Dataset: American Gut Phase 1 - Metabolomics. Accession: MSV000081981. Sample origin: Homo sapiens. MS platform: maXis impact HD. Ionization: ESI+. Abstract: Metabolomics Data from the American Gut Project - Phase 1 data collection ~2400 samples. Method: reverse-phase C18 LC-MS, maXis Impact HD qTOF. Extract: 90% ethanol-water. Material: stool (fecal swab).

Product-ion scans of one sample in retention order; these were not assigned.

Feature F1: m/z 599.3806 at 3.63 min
|| peak_mz || Relative intensity ||
|| 133.0854 || 999 ||
|| 177.1116 || 583 ||
|| 593.3429 || 541 ||
|| 599.3812 || 517 ||
|| 593.8634 || 514 ||
|| 210.1187 || 492 ||
|| 590.8751 || 398 ||
|| 232.1289 || 307 ||
|| 591.8734 || 297 ||
|| 89.0599 || 293 ||
|| 596.3341 || 248 ||
|| 591.3809 || 230 ||
|| 265.1600 || 206 ||
|| 131.0689 || 203 ||
|| 597.8343 || 189 ||
|| 254.1389 || 164 ||
|| 144.0773 || 157 ||
|| 221.1379 || 154 ||
|| 438.7086 || 143 ||
|| 349.1794 || 136 ||
|| 582.8391 || 133 ||
|| 344.9561 || 129 ||

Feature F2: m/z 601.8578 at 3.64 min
|| peak_mz || Relative intensity ||
|| 89.0592 || 999 ||
|| 593.3433 || 964 ||
|| 601.8572 || 889 ||
|| 221.1382 || 617 ||
|| 133.0872 || 579 ||
|| 166.0894 || 520 ||
|| 593.8454 || 432 ||
|| 177.1127 || 391 ||
|| 599.3890 || 373 ||
|| 144.0766 || 310 ||
|| 591.3738 || 285 ||
|| 210.1211 || 216 ||
|| 199.1247 || 213 ||
|| 590.8656 || 213 ||
|| 188.1015 || 194 ||
|| 134.0932 || 191 ||
|| 276.1585 || 188 ||
|| 131.0716 || 175 ||
|| 599.8780 || 166 ||
|| 254.1452 || 163 ||
|| 595.3346 || 138 ||
|| 186.9921 || 128 ||

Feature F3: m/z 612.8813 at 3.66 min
|| peak_mz || Relative intensity ||
|| 133.0855 || 999 ||
|| 221.1392 || 625 ||
|| 611.3267 || 603 ||
|| 177.1114 || 592 ||
|| 89.0583 || 540 ||
|| 232.1288 || 356 ||
|| 612.8884 || 341 ||
|| 144.0763 || 305 ||
|| 124.0814 || 260 ||
|| 199.1224 || 232 ||
|| 353.2185 || 232 ||
|| 117.0920 || 220 ||
|| 166.0921 || 220 ||
|| 610.8216 || 211 ||
|| 254.1423 || 205 ||
|| 146.0931 || 190 ||
|| 265.1707 || 184 ||
|| 609.3499 || 172 ||
|| 87.0430 || 166 ||
|| 243.1484 || 151 ||
|| 343.1716 || 151 ||
|| 593.3303 || 130 ||

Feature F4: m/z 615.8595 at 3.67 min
|| peak_mz || Relative intensity ||
|| 133.0856 || 999 ||
|| 177.1135 || 406 ||
|| 89.0606 || 233 ||
|| 188.1035 || 230 ||
|| 613.3508 || 230 ||
|| 87.0424 || 211 ||
|| 221.1265 || 206 ||
|| 254.1239 || 168 ||
|| 175.0964 || 165 ||
|| 254.1386 || 152 ||
|| 265.1663 || 138 ||
|| 210.9188 || 127 ||
|| 309.1989 || 125 ||
|| 612.8893 || 119 ||
|| 245.9371 || 116 ||
|| 276.1542 || 114 ||
|| 345.1765 || 111 ||
|| 535.7844 || 111 ||
|| 162.9616 || 106 ||
|| 204.9736 || 103 ||
|| 296.7014 || 100 ||
|| 228.9016 || 97 ||

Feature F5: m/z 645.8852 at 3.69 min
|| peak_mz || Relative intensity ||
|| 645.8872 || 999 ||
|| 133.0838 || 639 ||
|| 177.1101 || 242 ||
|| 89.0591 || 230 ||
|| 254.1419 || 197 ||
|| 643.9064 || 195 ||
|| 643.3966 || 184 ||
|| 644.0040 || 158 ||
|| 221.1415 || 146 ||
|| 638.3717 || 137 ||
|| 635.4042 || 130 ||
|| 188.1013 || 128 ||
|| 604.4702 || 125 ||
|| 606.3459 || 109 ||
|| 199.1261 || 107 ||
|| 634.8887 || 107 ||
|| 124.0811 || 105 ||
|| 217.0536 || 98 ||
|| 210.1221 || 93 ||
|| 262.1403 || 91 ||
|| 179.1143 || 88 ||
|| 259.1515 || 88 ||

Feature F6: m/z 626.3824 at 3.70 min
|| peak_mz || Relative intensity ||
|| 623.0312 || 999 ||
|| 89.0588 || 345 ||
|| 624.0355 || 314 ||
|| 177.1122 || 258 ||
|| 133.0855 || 248 ||
|| 221.1388 || 181 ||
|| 155.1021 || 116 ||
|| 265.1671 || 114 ||
|| 102.0674 || 94 ||
|| 243.1538 || 89 ||
|| 245.9347 || 83 ||
|| 199.1223 || 69 ||
|| 624.3732 || 66 ||
|| 541.0136 || 58 ||
|| 287.9546 || 56 ||
|| 269.9352 || 55 ||
|| 246.9164 || 48 ||
|| 539.9968 || 48 ||
|| 254.1394 || 44 ||
|| 144.0795 || 43 ||
|| 332.9571 || 43 ||
|| 394.9710 || 43 ||

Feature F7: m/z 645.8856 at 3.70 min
|| peak_mz || Relative intensity ||
|| 645.8856 || 999 ||
|| 637.3669 || 659 ||
|| 89.0583 || 559 ||
|| 133.0858 || 477 ||
|| 635.3874 || 394 ||
|| 637.8685 || 369 ||
|| 144.0791 || 336 ||
|| 643.4113 || 307 ||
|| 166.0917 || 240 ||
|| 177.1149 || 228 ||
|| 643.9097 || 224 ||
|| 627.3765 || 220 ||
|| 644.0120 || 199 ||
|| 133.0648 || 178 ||
|| 638.3840 || 178 ||
|| 119.0869 || 162 ||
|| 573.5554 || 162 ||
|| 643.2613 || 162 ||
|| 463.1325 || 158 ||
|| 241.1355 || 149 ||
|| 571.8280 || 149 ||
|| 500.7366 || 145 ||

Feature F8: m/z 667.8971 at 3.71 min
|| peak_mz || Relative intensity ||
|| 667.9000 || 999 ||
|| 133.0866 || 654 ||
|| 665.4202 || 577 ||
|| 659.3926 || 503 ||
|| 144.0774 || 393 ||
|| 89.0609 || 250 ||
|| 124.0808 || 235 ||
|| 659.8978 || 206 ||
|| 665.9279 || 198 ||
|| 656.9034 || 184 ||
|| 177.1083 || 180 ||
|| 188.1019 || 180 ||
|| 309.1916 || 176 ||
|| 657.4082 || 154 ||
|| 237.0705 || 147 ||
|| 155.1088 || 143 ||
|| 497.0722 || 132 ||
|| 529.0784 || 132 ||
|| 665.3422 || 132 ||
|| 208.2113 || 129 ||
|| 145.0738 || 121 ||
|| 235.0153 || 121 ||

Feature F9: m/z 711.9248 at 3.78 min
|| peak_mz || Relative intensity ||
|| 711.9319 || 999 ||
|| 133.0847 || 511 ||
|| 700.9402 || 466 ||
|| 131.0698 || 420 ||
|| 701.4481 || 371 ||
|| 710.4227 || 371 ||
|| 177.1131 || 325 ||
|| 709.4402 || 221 ||
|| 328.0655 || 217 ||
|| 677.3256 || 199 ||
|| 166.0860 || 190 ||
|| 243.1500 || 185 ||
|| 709.9667 || 181 ||
|| 458.1085 || 172 ||
|| 89.0590 || 167 ||
|| 623.0285 || 158 ||
|| 168.1001 || 154 ||
|| 703.4146 || 154 ||
|| 193.0516 || 149 ||
|| 296.1873 || 149 ||
|| 681.9056 || 145 ||
|| 180.0928 || 140 ||

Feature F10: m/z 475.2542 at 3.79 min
|| peak_mz || Relative intensity ||
|| 475.2498 || 999 ||
|| 133.0840 || 262 ||
|| 177.1111 || 166 ||
|| 155.1013 || 111 ||
|| 89.0583 || 105 ||
|| 102.0673 || 94 ||
|| 199.1244 || 78 ||
|| 240.1142 || 62 ||
|| 190.1210 || 60 ||
|| 134.0929 || 57 ||
|| 124.0793 || 56 ||
|| 146.0929 || 56 ||
|| 221.1402 || 54 ||
|| 120.0808 || 49 ||
|| 144.0768 || 42 ||
|| 296.0756 || 41 ||
|| 344.9918 || 35 ||
|| 345.8780 || 35 ||
|| 182.0561 || 34 ||
|| 460.2804 || 33 ||
|| 166.0703 || 32 ||
|| 168.1028 || 31 ||

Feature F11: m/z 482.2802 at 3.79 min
|| peak_mz || Relative intensity ||
|| 89.0597 || 999 ||
|| 133.0857 || 896 ||
|| 177.1151 || 551 ||
|| 144.0786 || 234 ||
|| 146.0901 || 223 ||
|| 117.0901 || 178 ||
|| 243.1547 || 175 ||
|| 102.0663 || 173 ||
|| 134.0895 || 167 ||
|| 254.1384 || 164 ||
|| 331.1705 || 161 ||
|| 265.1668 || 153 ||
|| 124.0770 || 147 ||
|| 221.1367 || 142 ||
|| 155.0991 || 125 ||
|| 251.0908 || 125 ||
|| 199.1135 || 111 ||
|| 204.0786 || 111 ||
|| 90.0622 || 109 ||
|| 158.1068 || 103 ||
|| 87.0455 || 97 ||
|| 237.8150 || 95 ||

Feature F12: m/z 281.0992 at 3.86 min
|| peak_mz || Relative intensity ||
|| 281.0979 || 999 ||
|| 221.0749 || 249 ||
|| 222.0807 || 142 ||
|| 199.1001 || 93 ||
|| 257.9540 || 93 ||
|| 191.0682 || 77 ||
|| 237.0839 || 77 ||
|| 264.0266 || 74 ||
|| 234.9309 || 68 ||
|| 80.9476 || 63 ||
|| 120.0775 || 63 ||
|| 125.0976 || 63 ||
|| 139.0724 || 63 ||
|| 193.1580 || 63 ||
|| 214.9911 || 63 ||
|| 202.0751 || 55 ||
|| 223.1021 || 55 ||
|| 229.1232 || 49 ||
|| 241.0217 || 49 ||
|| 233.1542 || 44 ||

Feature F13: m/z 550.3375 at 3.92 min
|| peak_mz || Relative intensity ||
|| 89.0596 || 999 ||
|| 133.0838 || 872 ||
|| 177.1138 || 489 ||
|| 80.0526 || 236 ||
|| 265.1663 || 226 ||
|| 221.1373 || 202 ||
|| 146.0928 || 140 ||
|| 99.9908 || 137 ||
|| 535.7212 || 130 ||
|| 199.1203 || 127 ||
|| 286.0119 || 120 ||
|| 188.1021 || 116 ||
|| 252.1512 || 116 ||
|| 321.0900 || 113 ||
|| 353.0260 || 113 ||
|| 87.0413 || 110 ||
|| 240.9876 || 106 ||
|| 369.1696 || 106 ||
|| 286.9321 || 103 ||
|| 151.1242 || 99 ||
|| 155.0988 || 99 ||
|| 325.0827 || 99 ||

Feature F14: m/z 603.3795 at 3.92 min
|| peak_mz || Relative intensity ||
|| 215.1274 || 999 ||
|| 603.3790 || 213 ||
|| 585.3429 || 141 ||
|| 567.3356 || 139 ||
|| 568.3442 || 129 ||
|| 89.0594 || 112 ||
|| 259.1531 || 108 ||
|| 216.1330 || 105 ||
|| 133.0853 || 92 ||
|| 189.1101 || 89 ||
|| 303.1778 || 84 ||
|| 347.2092 || 56 ||
|| 536.5706 || 48 ||
|| 583.0255 || 47 ||
|| 106.9034 || 46 ||
|| 197.1106 || 46 ||
|| 586.3426 || 44 ||
|| 391.2350 || 42 ||
|| 199.1344 || 39 ||
|| 113.0535 || 35 ||
|| 554.3574 || 35 ||
|| 295.6981 || 35 ||

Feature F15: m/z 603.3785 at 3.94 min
|| peak_mz || Relative intensity ||
|| 215.1270 || 999 ||
|| 303.1819 || 240 ||
|| 133.0867 || 203 ||
|| 603.3797 || 175 ||
|| 259.1546 || 165 ||
|| 585.3525 || 163 ||
|| 567.3334 || 140 ||
|| 601.6695 || 129 ||
|| 217.1307 || 109 ||
|| 601.3362 || 109 ||
|| 177.1133 || 88 ||
|| 125.0956 || 85 ||
|| 89.0589 || 75 ||
|| 216.1273 || 75 ||
|| 586.3544 || 74 ||
|| 587.3800 || 72 ||
|| 303.1547 || 68 ||
|| 215.1014 || 65 ||
|| 325.2022 || 55 ||
|| 569.3324 || 55 ||
|| 276.0583 || 54 ||
|| 251.0413 || 52 ||

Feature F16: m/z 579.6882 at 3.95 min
|| peak_mz || Relative intensity ||
|| 89.0590 || 999 ||
|| 133.0852 || 950 ||
|| 177.1118 || 878 ||
|| 199.1241 || 427 ||
|| 265.1636 || 371 ||
|| 155.0970 || 319 ||
|| 577.3101 || 309 ||
|| 212.1353 || 211 ||
|| 221.1427 || 190 ||
|| 168.1073 || 173 ||
|| 219.1127 || 152 ||
|| 232.1265 || 152 ||
|| 102.0676 || 139 ||
|| 283.1751 || 136 ||
|| 175.1030 || 134 ||
|| 185.1143 || 134 ||
|| 223.1520 || 124 ||
|| 134.0900 || 121 ||
|| 266.1692 || 121 ||
|| 576.9761 || 113 ||
|| 254.1455 || 106 ||
|| 239.1516 || 103 ||

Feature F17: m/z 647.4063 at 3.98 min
|| peak_mz || Relative intensity ||
|| 215.1269 || 999 ||
|| 629.3719 || 261 ||
|| 303.1791 || 239 ||
|| 647.4059 || 212 ||
|| 611.3701 || 170 ||
|| 259.1551 || 163 ||
|| 523.3102 || 128 ||
|| 216.1266 || 118 ||
|| 133.0801 || 111 ||
|| 430.7729 || 94 ||
|| 415.0040 || 84 ||
|| 346.1998 || 81 ||
|| 176.1086 || 79 ||
|| 103.0749 || 74 ||
|| 229.0555 || 69 ||
|| 115.0766 || 67 ||
|| 309.0953 || 67 ||
|| 599.2748 || 67 ||
|| 630.3483 || 67 ||
|| 161.0988 || 64 ||
|| 533.1877 || 64 ||
|| 616.0227 || 64 ||

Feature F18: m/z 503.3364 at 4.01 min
|| peak_mz || Relative intensity ||
|| 503.3354 || 999 ||
|| 397.2085 || 84 ||
|| 117.0975 || 74 ||
|| 276.1540 || 71 ||
|| 250.8042 || 69 ||
|| 501.2596 || 69 ||
|| 84.0825 || 59 ||
|| 177.1094 || 59 ||
|| 501.3018 || 59 ||
|| 166.0878 || 58 ||
|| 188.1035 || 58 ||
|| 207.1458 || 58 ||
|| 378.1767 || 58 ||
|| 501.0223 || 56 ||
|| 262.1233 || 55 ||
|| 123.0795 || 53 ||
|| 203.1444 || 53 ||
|| 219.1309 || 53 ||
|| 135.0759 || 51 ||
|| 501.1717 || 51 ||
|| 158.0847 || 50 ||
|| 202.1651 || 50 ||

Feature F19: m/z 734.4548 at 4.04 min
|| peak_mz || Relative intensity ||
|| 215.1268 || 999 ||
|| 734.4583 || 999 ||
|| 133.0871 || 225 ||
|| 216.1322 || 156 ||
|| 699.4273 || 139 ||
|| 259.1525 || 129 ||
|| 303.1711 || 120 ||
|| 717.4316 || 105 ||
|| 89.0626 || 94 ||
|| 417.2440 || 84 ||
|| 447.0436 || 79 ||
|| 659.8356 || 79 ||
|| 347.2002 || 73 ||
|| 458.2127 || 73 ||
|| 260.1613 || 69 ||
|| 700.4692 || 66 ||
|| 175.1029 || 62 ||
|| 436.2573 || 62 ||
|| 479.2766 || 60 ||
|| 545.1044 || 60 ||
|| 559.9547 || 60 ||
|| 664.6901 || 58 ||

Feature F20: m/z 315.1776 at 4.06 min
|| peak_mz || Relative intensity ||
|| 257.1213 || 999 ||
|| 279.0461 || 938 ||
|| 277.0232 || 817 ||
|| 143.1113 || 787 ||
|| 143.0854 || 757 ||
|| 186.1112 || 696 ||
|| 272.9635 || 666 ||
|| 291.8982 || 666 ||
|| 266.9057 || 636 ||
|| 201.0490 || 545 ||
|| 272.1808 || 514 ||

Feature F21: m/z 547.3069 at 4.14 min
|| peak_mz || Relative intensity ||
|| 547.3110 || 999 ||
|| 359.1331 || 151 ||
|| 89.0570 || 116 ||
|| 420.1241 || 116 ||
|| 219.1111 || 109 ||
|| 207.1144 || 103 ||
|| 236.0097 || 103 ||
|| 275.0964 || 103 ||
|| 389.1328 || 103 ||
|| 244.1522 || 96 ||
|| 124.0804 || 93 ||
|| 221.1423 || 93 ||
|| 388.2062 || 93 ||
|| 518.7504 || 90 ||
|| 348.2135 || 87 ||
|| 490.7778 || 87 ||
|| 522.6505 || 87 ||
|| 199.1267 || 84 ||
|| 292.9835 || 84 ||
|| 335.7237 || 84 ||
|| 545.3347 || 84 ||
|| 331.1569 || 80 ||

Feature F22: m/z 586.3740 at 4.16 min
|| peak_mz || Relative intensity ||
|| 199.1329 || 999 ||
|| 586.3813 || 280 ||
|| 552.3531 || 176 ||
|| 177.1101 || 146 ||
|| 80.0587 || 130 ||
|| 340.2724 || 130 ||
|| 142.0956 || 117 ||
|| 168.1189 || 104 ||
|| 309.1808 || 104 ||
|| 223.0606 || 101 ||
|| 417.2420 || 101 ||
|| 200.1362 || 93 ||
|| 405.2348 || 93 ||
|| 262.1353 || 91 ||
|| 425.1350 || 91 ||
|| 124.0805 || 88 ||
|| 568.5813 || 88 ||
|| 87.0435 || 85 ||
|| 232.1337 || 85 ||
|| 508.9449 || 85 ||
|| 190.1201 || 83 ||
|| 567.3135 || 83 ||

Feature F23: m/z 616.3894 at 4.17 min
|| peak_mz || Relative intensity ||
|| 616.3947 || 999 ||
|| 229.1423 || 982 ||
|| 331.9535 || 449 ||
|| 180.1047 || 432 ||
|| 243.9395 || 421 ||
|| 133.0871 || 415 ||
|| 245.9381 || 393 ||
|| 177.1178 || 370 ||
|| 228.9146 || 331 ||
|| 246.9196 || 270 ||
|| 267.9388 || 270 ||
|| 540.0158 || 270 ||
|| 254.9312 || 264 ||
|| 241.9454 || 258 ||
|| 209.9690 || 253 ||
|| 274.9265 || 253 ||
|| 283.1395 || 247 ||
|| 599.3631 || 247 ||
|| 413.9860 || 241 ||
|| 614.3622 || 241 ||
|| 211.1337 || 236 ||
|| 309.9432 || 225 ||

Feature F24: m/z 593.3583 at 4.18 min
|| peak_mz || Relative intensity ||
|| 591.3281 || 999 ||
|| 199.1284 || 212 ||
|| 177.1169 || 160 ||
|| 321.1252 || 116 ||
|| 164.1037 || 113 ||
|| 590.9855 || 99 ||
|| 133.0840 || 94 ||
|| 288.1888 || 94 ||
|| 432.0635 || 94 ||
|| 175.0942 || 91 ||
|| 337.2113 || 91 ||
|| 241.1418 || 88 ||
|| 137.1266 || 85 ||
|| 143.0876 || 85 ||
|| 188.1030 || 85 ||
|| 331.2127 || 85 ||
|| 447.2345 || 85 ||
|| 589.3492 || 85 ||
|| 122.0548 || 83 ||
|| 496.7730 || 83 ||
|| 129.0719 || 77 ||
|| 189.1063 || 77 ||

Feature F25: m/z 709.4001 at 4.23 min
|| peak_mz || Relative intensity ||
|| 709.4033 || 999 ||
|| 707.4576 || 146 ||
|| 203.1245 || 101 ||
|| 291.9064 || 101 ||
|| 613.2244 || 93 ||
|| 525.0417 || 83 ||
|| 223.0601 || 80 ||
|| 229.1237 || 80 ||
|| 420.9960 || 80 ||
|| 268.8864 || 75 ||
|| 339.1242 || 75 ||
|| 397.9881 || 75 ||
|| 401.1025 || 75 ||
|| 419.5118 || 75 ||
|| 693.3018 || 75 ||
|| 213.9688 || 72 ||
|| 569.0312 || 72 ||
|| 149.0237 || 69 ||
|| 501.0570 || 69 ||
|| 621.3614 || 69 ||
|| 689.4384 || 69 ||
|| 219.0515 || 67 ||

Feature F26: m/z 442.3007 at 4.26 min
|| peak_mz || Relative intensity ||
|| 143.1053 || 999 ||
|| 425.2707 || 302 ||
|| 144.1092 || 135 ||
|| 89.0603 || 61 ||
|| 426.2803 || 54 ||
|| 99.0799 || 51 ||
|| 177.1124 || 47 ||
|| 276.9510 || 45 ||
|| 335.1471 || 44 ||
|| 159.0075 || 43 ||
|| 427.2939 || 42 ||
|| 129.0674 || 40 ||
|| 316.9523 || 37 ||
|| 301.1569 || 34 ||
|| 133.0907 || 33 ||
|| 256.9913 || 33 ||
|| 382.2638 || 33 ||
|| 219.1411 || 32 ||
|| 224.0286 || 32 ||
|| 440.1947 || 32 ||
|| 104.0653 || 30 ||
|| 221.1341 || 30 ||

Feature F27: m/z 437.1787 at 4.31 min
|| peak_mz || Relative intensity ||
|| 437.1832 || 999 ||
|| 377.1618 || 377 ||
|| 235.1320 || 259 ||
|| 378.1658 || 154 ||
|| 412.9659 || 144 ||
|| 387.2211 || 124 ||
|| 264.1079 || 121 ||
|| 379.1772 || 121 ||
|| 317.1258 || 118 ||
|| 82.9515 || 111 ||
|| 122.9125 || 102 ||
|| 349.2845 || 98 ||
|| 293.1761 || 95 ||
|| 128.0519 || 92 ||
|| 185.1304 || 92 ||
|| 295.1462 || 92 ||
|| 143.1084 || 88 ||
|| 226.1687 || 88 ||
|| 265.0651 || 88 ||
|| 283.1026 || 88 ||
|| 361.9089 || 88 ||
|| 145.0228 || 85 ||

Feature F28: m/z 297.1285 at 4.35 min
|| peak_mz || Relative intensity ||
|| 297.1310 || 999 ||
|| 295.1532 || 421 ||
|| 155.9779 || 160 ||
|| 153.1312 || 105 ||
|| 136.9323 || 99 ||
|| 175.1102 || 99 ||
|| 170.9055 || 95 ||
|| 99.0785 || 92 ||
|| 165.9900 || 88 ||
|| 241.0545 || 85 ||
|| 249.1798 || 78 ||
|| 263.2335 || 78 ||
|| 114.0396 || 71 ||
|| 154.9826 || 68 ||
|| 166.0838 || 65 ||
|| 295.1163 || 65 ||

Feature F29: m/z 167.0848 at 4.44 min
|| peak_mz || Relative intensity ||
|| 167.0847 || 999 ||
|| 152.0638 || 175 ||
|| 165.0707 || 99 ||
|| 84.9466 || 67 ||
|| 89.0570 || 65 ||
|| 104.9851 || 60 ||
|| 124.0747 || 60 ||
|| 143.9802 || 47 ||
|| 143.9982 || 45 ||

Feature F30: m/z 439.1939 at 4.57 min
|| peak_mz || Relative intensity ||
|| 439.1973 || 999 ||
|| 379.1729 || 187 ||
|| 319.1527 || 176 ||
|| 380.1782 || 109 ||
|| 437.2768 || 100 ||
|| 437.2536 || 95 ||
|| 138.1031 || 92 ||
|| 392.2307 || 75 ||
|| 107.9658 || 73 ||
|| 256.1526 || 73 ||
|| 381.2097 || 73 ||
|| 164.0493 || 70 ||
|| 265.0297 || 70 ||
|| 335.8835 || 70 ||
|| 437.2001 || 64 ||
|| 177.1311 || 59 ||
|| 199.1049 || 59 ||
|| 217.1141 || 56 ||
|| 195.1388 || 53 ||
|| 387.3129 || 50 ||
|| 136.0033 || 47 ||
|| 253.1077 || 47 ||

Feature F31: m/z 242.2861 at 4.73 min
|| peak_mz || Relative intensity ||
|| 183.1054 || 999 ||
|| 205.1591 || 999 ||
|| 213.1216 || 999 ||
|| 149.0938 || 896 ||
|| 115.0030 || 861 ||
|| 156.9796 || 792 ||
|| 137.1339 || 723 ||
|| 177.0178 || 723 ||
|| 195.1725 || 723 ||
|| 116.9831 || 689 ||
|| 174.9452 || 551 ||

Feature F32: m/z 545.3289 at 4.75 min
|| peak_mz || Relative intensity ||
|| 545.3352 || 999 ||
|| 117.0904 || 359 ||
|| 543.3125 || 175 ||
|| 525.3767 || 157 ||
|| 542.4031 || 146 ||
|| 225.1828 || 135 ||
|| 175.1280 || 105 ||
|| 309.1886 || 105 ||
|| 233.1751 || 103 ||
|| 402.9076 || 95 ||
|| 241.1822 || 89 ||
|| 293.2191 || 89 ||
|| 181.1611 || 86 ||
|| 309.1104 || 86 ||
|| 343.1776 || 86 ||
|| 542.2852 || 86 ||
|| 126.1097 || 76 ||
|| 215.1194 || 76 ||
|| 375.1806 || 76 ||
|| 453.0789 || 76 ||
|| 543.3884 || 76 ||
|| 190.9184 || 73 ||

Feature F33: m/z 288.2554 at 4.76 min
|| peak_mz || Relative intensity ||
|| 288.2544 || 999 ||
|| 243.2521 || 120 ||
|| 97.0628 || 117 ||
|| 119.0887 || 108 ||
|| 232.1370 || 100 ||
|| 155.0426 || 91 ||
|| 191.0445 || 88 ||
|| 227.9570 || 88 ||
|| 242.2474 || 85 ||
|| 120.0624 || 83 ||
|| 223.1227 || 83 ||
|| 283.9578 || 77 ||
|| 154.1315 || 74 ||
|| 102.0560 || 71 ||
|| 232.8687 || 68 ||
|| 99.9851 || 63 ||
|| 256.9430 || 60 ||
|| 261.0434 || 57 ||
|| 213.1411 || 54 ||
|| 220.9253 || 46 ||

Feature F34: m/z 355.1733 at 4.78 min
|| peak_mz || Relative intensity ||
|| 338.0312 || 999 ||
|| 211.0963 || 659 ||
|| 322.1472 || 659 ||
|| 174.1343 || 616 ||
|| 279.0755 || 616 ||
|| 161.0918 || 595 ||
|| 196.9378 || 595 ||
|| 353.2295 || 595 ||
|| 81.9985 || 553 ||
|| 83.0488 || 553 ||
|| 145.0911 || 553 ||
|| 339.2358 || 531 ||
|| 177.1229 || 489 ||
|| 351.8155 || 489 ||
|| 85.0304 || 468 ||
|| 99.0797 || 468 ||
|| 151.1184 || 468 ||
|| 105.0620 || 446 ||
|| 175.1041 || 425 ||
|| 339.0970 || 425 ||
|| 89.0417 || 404 ||
|| 101.0670 || 404 ||

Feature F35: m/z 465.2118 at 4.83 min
|| peak_mz || Relative intensity ||
|| 465.2130 || 999 ||
|| 119.0836 || 168 ||
|| 287.1605 || 168 ||
|| 145.1037 || 147 ||
|| 463.2401 || 122 ||
|| 407.2177 || 113 ||
|| 412.6900 || 107 ||
|| 406.1897 || 104 ||
|| 222.1587 || 101 ||
|| 264.1701 || 95 ||
|| 443.1462 || 95 ||
|| 131.0807 || 89 ||
|| 285.1870 || 89 ||
|| 347.1798 || 89 ||
|| 381.0081 || 89 ||
|| 447.3079 || 89 ||
|| 89.0587 || 86 ||
|| 99.0428 || 86 ||
|| 159.1194 || 86 ||
|| 280.0002 || 86 ||
|| 285.1327 || 86 ||
|| 405.1878 || 82 ||

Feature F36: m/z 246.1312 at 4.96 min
|| peak_mz || Relative intensity ||
|| 246.1309 || 999 ||
|| 171.1372 || 415 ||
|| 124.0838 || 247 ||
|| 163.0254 || 224 ||
|| 145.0176 || 165 ||
|| 207.0524 || 124 ||
|| 126.0443 || 100 ||
|| 161.0654 || 98 ||
|| 139.0544 || 93 ||
|| 188.0858 || 77 ||
|| 183.0789 || 72 ||
|| 181.0441 || 64 ||
|| 215.0896 || 62 ||
|| 189.0438 || 57 ||
|| 233.0759 || 57 ||
|| 222.9334 || 54 ||

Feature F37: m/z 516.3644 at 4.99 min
|| peak_mz || Relative intensity ||
|| 171.1378 || 999 ||
|| 514.3589 || 226 ||
|| 497.3308 || 183 ||
|| 172.1411 || 111 ||
|| 498.3345 || 57 ||
|| 133.0859 || 48 ||
|| 89.0591 || 41 ||
|| 177.1112 || 24 ||
|| 516.3616 || 21 ||
|| 303.2149 || 15 ||

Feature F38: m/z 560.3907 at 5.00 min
|| peak_mz || Relative intensity ||
|| 171.1376 || 999 ||
|| 558.3845 || 409 ||
|| 541.3585 || 200 ||
|| 172.1410 || 96 ||
|| 133.0851 || 59 ||
|| 542.3630 || 45 ||
|| 89.0594 || 38 ||
|| 560.3904 || 33 ||
|| 177.1119 || 16 ||
|| 303.2138 || 15 ||
|| 543.3664 || 12 ||
|| 221.1374 || 12 ||
|| 173.1437 || 10 ||

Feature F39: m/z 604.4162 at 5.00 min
|| peak_mz || Relative intensity ||
|| 171.1377 || 999 ||
|| 602.4113 || 548 ||
|| 585.3843 || 164 ||
|| 172.1416 || 111 ||
|| 133.0853 || 68 ||
|| 89.0593 || 53 ||
|| 586.3890 || 49 ||
|| 604.4161 || 38 ||
|| 177.1122 || 34 ||
|| 303.2156 || 17 ||
|| 463.2512 || 17 ||
|| 215.1656 || 15 ||
|| 173.1425 || 12 ||

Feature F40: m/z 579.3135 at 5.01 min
|| peak_mz || Relative intensity ||
|| 579.3156 || 999 ||
|| 577.3192 || 836 ||
|| 171.1380 || 87 ||
|| 123.0801 || 42 ||
|| 317.7054 || 38 ||
|| 484.2854 || 37 ||
|| 341.2069 || 33 ||
|| 321.1245 || 32 ||
|| 90.0621 || 28 ||
|| 89.0603 || 27 ||
|| 185.0920 || 27 ||
|| 568.3262 || 27 ||
|| 249.1566 || 26 ||
|| 576.2134 || 25 ||
|| 197.1495 || 24 ||
|| 251.0544 || 24 ||
|| 357.1213 || 24 ||
|| 538.1815 || 24 ||
|| 296.2522 || 23 ||
|| 312.1773 || 23 ||
|| 191.1418 || 22 ||
|| 230.2177 || 22 ||

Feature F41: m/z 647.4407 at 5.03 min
|| peak_mz || Relative intensity ||
|| 171.1377 || 999 ||
|| 647.4420 || 328 ||
|| 629.4116 || 202 ||
|| 172.1408 || 105 ||
|| 133.0852 || 73 ||
|| 630.4157 || 70 ||
|| 89.0590 || 66 ||
|| 177.1110 || 39 ||
|| 303.2153 || 20 ||
|| 215.1625 || 15 ||
|| 631.4153 || 12 ||
|| 507.2751 || 11 ||

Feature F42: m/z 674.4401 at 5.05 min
|| peak_mz || Relative intensity ||
|| 171.1378 || 999 ||
|| 172.1420 || 101 ||
|| 133.0849 || 89 ||
|| 89.0586 || 77 ||
|| 177.1131 || 67 ||
|| 674.4449 || 53 ||
|| 303.2148 || 51 ||
|| 221.1365 || 33 ||
|| 215.1649 || 19 ||
|| 265.1644 || 18 ||
|| 347.2402 || 12 ||
|| 259.1901 || 10 ||

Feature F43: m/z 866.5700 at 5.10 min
|| peak_mz || Relative intensity ||
|| 171.1378 || 999 ||
|| 866.5742 || 604 ||
|| 172.1424 || 254 ||
|| 133.0837 || 90 ||
|| 447.2343 || 77 ||
|| 343.1315 || 74 ||
|| 863.9358 || 70 ||
|| 467.6822 || 67 ||
|| 413.2672 || 61 ||
|| 354.2337 || 57 ||
|| 809.3434 || 55 ||
|| 89.0598 || 52 ||
|| 115.0370 || 52 ||
|| 201.1585 || 52 ||
|| 179.0151 || 49 ||
|| 109.0841 || 47 ||
|| 133.0622 || 46 ||
|| 215.1612 || 46 ||
|| 745.4045 || 46 ||
|| 155.0063 || 44 ||
|| 186.1371 || 44 ||
|| 108.0733 || 41 ||

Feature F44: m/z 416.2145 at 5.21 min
|| peak_mz || Relative intensity ||
|| 119.0850 || 999 ||
|| 135.0782 || 110 ||
|| 120.0890 || 102 ||
|| 281.1397 || 42 ||
|| 107.0837 || 28 ||
|| 147.0662 || 24 ||
|| 133.0676 || 24 ||
|| 409.1556 || 20 ||
|| 391.1504 || 18 ||
|| 121.0896 || 16 ||
|| 119.0183 || 15 ||
|| 103.0486 || 14 ||
|| 99.0485 || 13 ||
|| 162.1433 || 12 ||
|| 381.6613 || 12 ||
|| 91.0601 || 11 ||
|| 154.0997 || 11 ||
|| 148.1226 || 10 ||
|| 373.3264 || 10 ||

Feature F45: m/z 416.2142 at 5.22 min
|| peak_mz || Relative intensity ||
|| 119.0853 || 999 ||
|| 135.0813 || 169 ||
|| 120.0882 || 108 ||
|| 281.1363 || 42 ||
|| 107.0835 || 38 ||
|| 136.0820 || 38 ||
|| 115.0547 || 36 ||
|| 281.1091 || 33 ||
|| 221.1558 || 32 ||
|| 168.1309 || 25 ||
|| 91.0527 || 25 ||
|| 416.2167 || 25 ||
|| 103.0497 || 24 ||
|| 127.0417 || 23 ||
|| 105.0661 || 21 ||
|| 134.8704 || 21 ||
|| 267.0928 || 21 ||
|| 117.0710 || 20 ||
|| 389.1844 || 20 ||
|| 391.1443 || 19 ||
|| 133.0699 || 19 ||
|| 287.0650 || 19 ||

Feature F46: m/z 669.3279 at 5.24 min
|| peak_mz || Relative intensity ||
|| 357.1497 || 999 ||
|| 375.1593 || 108 ||
|| 358.1501 || 104 ||
|| 665.5988 || 99 ||
|| 325.1675 || 89 ||
|| 571.3497 || 87 ||
|| 572.3401 || 83 ||
|| 368.7109 || 76 ||
|| 337.1793 || 74 ||
|| 339.1503 || 72 ||
|| 171.1413 || 70 ||
|| 357.0840 || 68 ||
|| 489.3293 || 68 ||
|| 355.1290 || 66 ||
|| 609.2872 || 66 ||
|| 258.2735 || 63 ||
|| 177.1311 || 61 ||
|| 204.9731 || 59 ||
|| 411.1967 || 59 ||
|| 182.1044 || 57 ||
|| 299.2595 || 57 ||
|| 343.1248 || 57 ||

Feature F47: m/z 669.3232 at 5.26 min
|| peak_mz || Relative intensity ||
|| 357.1470 || 999 ||
|| 359.1577 || 152 ||
|| 375.1474 || 113 ||
|| 370.1547 || 95 ||
|| 343.1357 || 90 ||
|| 358.1450 || 85 ||
|| 489.3433 || 83 ||
|| 167.0198 || 74 ||
|| 315.1815 || 69 ||
|| 392.1440 || 65 ||
|| 384.1525 || 62 ||
|| 467.3075 || 62 ||
|| 213.1476 || 58 ||
|| 221.1387 || 58 ||
|| 429.1188 || 58 ||
|| 401.0641 || 55 ||
|| 597.2979 || 55 ||
|| 406.0394 || 53 ||
|| 521.2880 || 53 ||
|| 197.1476 || 51 ||
|| 474.3302 || 51 ||
|| 154.0188 || 48 ||

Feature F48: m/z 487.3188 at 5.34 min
|| peak_mz || Relative intensity ||
|| 487.3215 || 999 ||
|| 419.1913 || 189 ||
|| 175.1503 || 142 ||
|| 445.0995 || 137 ||
|| 444.1519 || 128 ||
|| 233.1867 || 116 ||
|| 443.2028 || 116 ||
|| 215.1770 || 111 ||
|| 440.1697 || 111 ||
|| 145.1109 || 102 ||
|| 485.2889 || 99 ||
|| 442.1910 || 97 ||
|| 383.1152 || 90 ||
|| 138.0859 || 85 ||
|| 133.0867 || 83 ||
|| 421.1341 || 83 ||
|| 217.0474 || 80 ||
|| 413.2566 || 80 ||
|| 437.2052 || 80 ||
|| 451.3282 || 80 ||
|| 229.0657 || 78 ||
|| 313.2679 || 76 ||

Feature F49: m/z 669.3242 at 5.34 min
|| peak_mz || Relative intensity ||
|| 357.1477 || 999 ||
|| 375.1527 || 126 ||
|| 666.3998 || 119 ||
|| 667.4228 || 104 ||
|| 243.1681 || 97 ||
|| 358.1509 || 71 ||
|| 344.2314 || 63 ||
|| 359.1448 || 63 ||
|| 413.2327 || 60 ||
|| 665.3954 || 58 ||
|| 114.0128 || 54 ||
|| 201.0586 || 51 ||
|| 297.0933 || 51 ||
|| 375.0913 || 51 ||
|| 453.1793 || 49 ||
|| 197.1493 || 48 ||
|| 339.4223 || 48 ||
|| 630.5383 || 48 ||
|| 325.1707 || 46 ||
|| 413.9865 || 44 ||
|| 333.2620 || 43 ||
|| 355.1150 || 43 ||

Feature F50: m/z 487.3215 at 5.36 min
|| peak_mz || Relative intensity ||
|| 487.3256 || 999 ||
|| 175.1460 || 214 ||
|| 444.1487 || 181 ||
|| 442.1889 || 162 ||
|| 419.1848 || 119 ||
|| 240.1176 || 93 ||
|| 445.2832 || 93 ||
|| 247.1712 || 91 ||
|| 437.1896 || 88 ||
|| 472.2678 || 80 ||
|| 485.3121 || 80 ||
|| 367.2285 || 78 ||
|| 233.1782 || 76 ||
|| 301.0310 || 76 ||
|| 444.1145 || 71 ||
|| 177.1077 || 67 ||
|| 229.1519 || 67 ||
|| 351.2071 || 67 ||
|| 399.1107 || 67 ||
|| 215.1268 || 65 ||
|| 292.0184 || 65 ||
|| 149.1384 || 63 ||

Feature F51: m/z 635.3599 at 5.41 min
|| peak_mz || Relative intensity ||
|| 635.3665 || 999 ||
|| 199.1481 || 133 ||
|| 239.1760 || 121 ||
|| 497.2847 || 109 ||
|| 331.1976 || 99 ||
|| 633.3844 || 93 ||
|| 201.1314 || 91 ||
|| 579.3235 || 91 ||
|| 81.0686 || 87 ||
|| 313.1772 || 87 ||
|| 136.0087 || 85 ||
|| 437.2452 || 81 ||
|| 633.3145 || 81 ||
|| 256.1659 || 75 ||
|| 87.0468 || 73 ||
|| 385.2601 || 73 ||
|| 245.1568 || 69 ||
|| 124.0812 || 67 ||
|| 575.3478 || 65 ||
|| 315.2366 || 63 ||
|| 142.0706 || 61 ||
|| 133.0841 || 57 ||

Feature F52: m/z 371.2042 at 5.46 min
|| peak_mz || Relative intensity ||
|| 371.2041 || 999 ||
|| 175.1542 || 38 ||
|| 125.0170 || 36 ||
|| 346.2004 || 35 ||
|| 302.9190 || 33 ||
|| 155.1354 || 31 ||
|| 222.0826 || 31 ||
|| 199.0710 || 30 ||
|| 251.1804 || 27 ||
|| 312.9984 || 27 ||
|| 355.2586 || 27 ||
|| 253.0071 || 26 ||
|| 299.2360 || 26 ||
|| 142.9999 || 25 ||
|| 203.1485 || 25 ||
|| 211.1490 || 25 ||
|| 232.0741 || 25 ||
|| 277.1959 || 24 ||
|| 354.3721 || 22 ||
|| 177.1095 || 20 ||
|| 259.1964 || 20 ||
|| 303.2105 || 20 ||

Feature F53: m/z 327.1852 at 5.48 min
|| peak_mz || Relative intensity ||
|| 91.0527 || 999 ||
|| 199.0402 || 768 ||
|| 171.0094 || 568 ||
|| 303.1760 || 357 ||
|| 191.1059 || 347 ||
|| 137.1295 || 315 ||
|| 149.1331 || 273 ||
|| 169.0791 || 273 ||
|| 191.0530 || 273 ||
|| 87.0248 || 263 ||
|| 238.1008 || 263 ||
|| 169.1266 || 221 ||
|| 289.1514 || 221 ||
|| 325.1813 || 221 ||
|| 267.2018 || 210 ||
|| 185.0215 || 189 ||
|| 199.1520 || 189 ||

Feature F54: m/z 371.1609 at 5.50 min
|| peak_mz || Relative intensity ||
|| 371.1655 || 999 ||
|| 310.1888 || 100 ||
|| 346.0010 || 88 ||
|| 109.0997 || 82 ||
|| 143.9884 || 75 ||
|| 151.1086 || 72 ||
|| 338.0902 || 72 ||
|| 252.1899 || 67 ||
|| 77.0067 || 64 ||
|| 327.2029 || 62 ||
|| 347.2186 || 62 ||
|| 311.2163 || 54 ||
|| 345.1991 || 54 ||
|| 369.2335 || 54 ||
|| 203.0330 || 51 ||
|| 328.1965 || 46 ||
|| 165.1240 || 41 ||

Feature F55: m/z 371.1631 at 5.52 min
|| peak_mz || Relative intensity ||
|| 371.1637 || 999 ||
|| 161.0649 || 124 ||
|| 150.0630 || 87 ||
|| 91.0490 || 82 ||
|| 309.2482 || 78 ||
|| 187.0271 || 68 ||
|| 203.1311 || 63 ||
|| 87.0460 || 61 ||
|| 324.1914 || 61 ||
|| 342.8906 || 61 ||
|| 115.0584 || 58 ||
|| 177.0544 || 58 ||
|| 161.0132 || 56 ||
|| 268.2678 || 56 ||
|| 93.0638 || 51 ||
|| 173.0058 || 51 ||
|| 328.2004 || 49 ||
|| 368.3901 || 46 ||

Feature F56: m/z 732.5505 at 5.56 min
|| peak_mz || Relative intensity ||
|| 732.5531 || 999 ||
|| 233.1753 || 469 ||
|| 117.0886 || 463 ||
|| 175.1347 || 442 ||
|| 437.1837 || 402 ||
|| 423.1621 || 288 ||
|| 713.3425 || 248 ||
|| 556.3137 || 241 ||
|| 77.0225 || 221 ||
|| 135.1180 || 221 ||
|| 197.1408 || 208 ||
|| 385.1773 || 201 ||
|| 614.9752 || 201 ||
|| 646.4069 || 188 ||
|| 725.3693 || 188 ||
|| 297.2011 || 181 ||
|| 173.1330 || 174 ||
|| 196.9978 || 174 ||
|| 303.1849 || 174 ||
|| 372.1551 || 174 ||
|| 406.0754 || 174 ||
|| 345.2079 || 168 ||

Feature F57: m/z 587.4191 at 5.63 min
|| peak_mz || Relative intensity ||
|| 199.1689 || 999 ||
|| 569.3885 || 203 ||
|| 587.4191 || 146 ||
|| 200.1727 || 126 ||
|| 133.0851 || 61 ||
|| 570.3927 || 57 ||
|| 89.0593 || 46 ||
|| 177.1116 || 28 ||
|| 571.3943 || 13 ||
|| 331.2438 || 13 ||
|| 419.2255 || 12 ||

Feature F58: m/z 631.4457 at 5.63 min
|| peak_mz || Relative intensity ||
|| 199.1691 || 999 ||
|| 631.4464 || 154 ||
|| 200.1723 || 126 ||
|| 613.4156 || 105 ||
|| 89.0593 || 56 ||
|| 133.0856 || 55 ||
|| 614.4202 || 38 ||
|| 463.2502 || 19 ||
|| 177.1109 || 18 ||
|| 243.1951 || 16 ||
|| 201.1757 || 14 ||
|| 615.4189 || 12 ||

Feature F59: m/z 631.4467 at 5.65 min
|| peak_mz || Relative intensity ||
|| 199.1692 || 999 ||
|| 631.4461 || 176 ||
|| 200.1726 || 136 ||
|| 613.4172 || 131 ||
|| 133.0861 || 58 ||
|| 614.4218 || 48 ||
|| 89.0590 || 43 ||
|| 177.1108 || 24 ||

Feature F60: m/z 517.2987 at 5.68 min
|| peak_mz || Relative intensity ||
|| 517.2987 || 999 ||
|| 468.3029 || 167 ||
|| 468.7987 || 75 ||
|| 466.3286 || 45 ||
|| 459.2923 || 40 ||
|| 95.0485 || 32 ||
|| 473.2713 || 31 ||
|| 261.2084 || 30 ||
|| 296.0763 || 30 ||
|| 363.1695 || 30 ||
|| 135.1204 || 29 ||
|| 205.1167 || 29 ||
|| 254.1398 || 28 ||
|| 261.1468 || 28 ||
|| 269.1658 || 27 ||
|| 210.1202 || 26 ||
|| 227.1986 || 26 ||
|| 454.1822 || 26 ||
|| 131.0720 || 25 ||
|| 457.3017 || 25 ||
|| 463.3331 || 24 ||
|| 171.1284 || 23 ||
